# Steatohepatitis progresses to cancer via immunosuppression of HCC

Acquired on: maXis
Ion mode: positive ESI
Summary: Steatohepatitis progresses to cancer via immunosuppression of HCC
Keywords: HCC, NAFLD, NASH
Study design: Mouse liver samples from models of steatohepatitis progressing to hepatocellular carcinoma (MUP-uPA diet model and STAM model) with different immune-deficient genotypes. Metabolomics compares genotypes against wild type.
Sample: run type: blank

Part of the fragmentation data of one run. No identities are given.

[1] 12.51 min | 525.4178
{[507.419, 6] [508.422, 10] [509.399, 7] [522.500, 9] [523.285, 5] [523.370, 11] [523.410, 7] [523.611, 5] [523.882, 6] [525.419, 100]}

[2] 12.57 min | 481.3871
{[101.070, 3] [226.953, 3] [232.020, 3] [342.277, 4] [413.384, 6] [478.459, 6] [479.261, 4] [479.339, 6] [479.394, 6] [481.388, 100]}

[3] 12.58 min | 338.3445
{[95.085, 13] [111.080, 10] [225.010, 7] [270.989, 7] [282.188, 8] [295.924, 10] [302.852, 6] [321.325, 9] [322.315, 6] [338.342, 100]}

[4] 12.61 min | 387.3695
{[80.948, 10] [85.097, 24] [99.114, 9] [169.197, 45] [201.168, 13] [219.179, 20] [246.142, 9] [260.240, 9] [367.276, 8] [387.366, 100]}

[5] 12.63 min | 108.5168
{[80.938, 29] [98.949, 100]}

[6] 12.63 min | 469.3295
{[80.948, 5] [93.066, 5] [155.018, 5] [207.859, 8] [329.167, 11] [455.163, 5] [466.391, 6] [467.371, 6] [467.428, 7] [469.330, 100]}

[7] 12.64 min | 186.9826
{[118.967, 19] [119.974, 26] [147.930, 28] [162.995, 100] [163.988, 45] [164.992, 23] [165.937, 25] [165.962, 12] [172.990, 18] [174.986, 18]}

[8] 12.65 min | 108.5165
{[80.938, 30] [87.005, 6] [97.006, 5] [98.948, 100]}

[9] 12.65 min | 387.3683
{[85.099, 24] [99.114, 19] [158.847, 21] [218.196, 27] [219.182, 20] [271.110, 21] [348.829, 25] [385.292, 56] [385.351, 34] [387.366, 100]}

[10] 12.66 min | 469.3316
{[82.948, 17] [139.137, 12] [189.014, 19] [235.090, 13] [246.194, 13] [265.212, 13] [329.175, 15] [409.353, 13] [467.380, 37] [469.325, 100]}

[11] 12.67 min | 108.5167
{[80.939, 41] [98.950, 100] [100.953, 8]}

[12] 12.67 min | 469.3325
{[174.097, 5] [226.184, 6] [329.175, 5] [330.185, 5] [342.034, 6] [358.198, 5] [418.665, 6] [426.273, 6] [467.359, 10] [469.330, 100]}
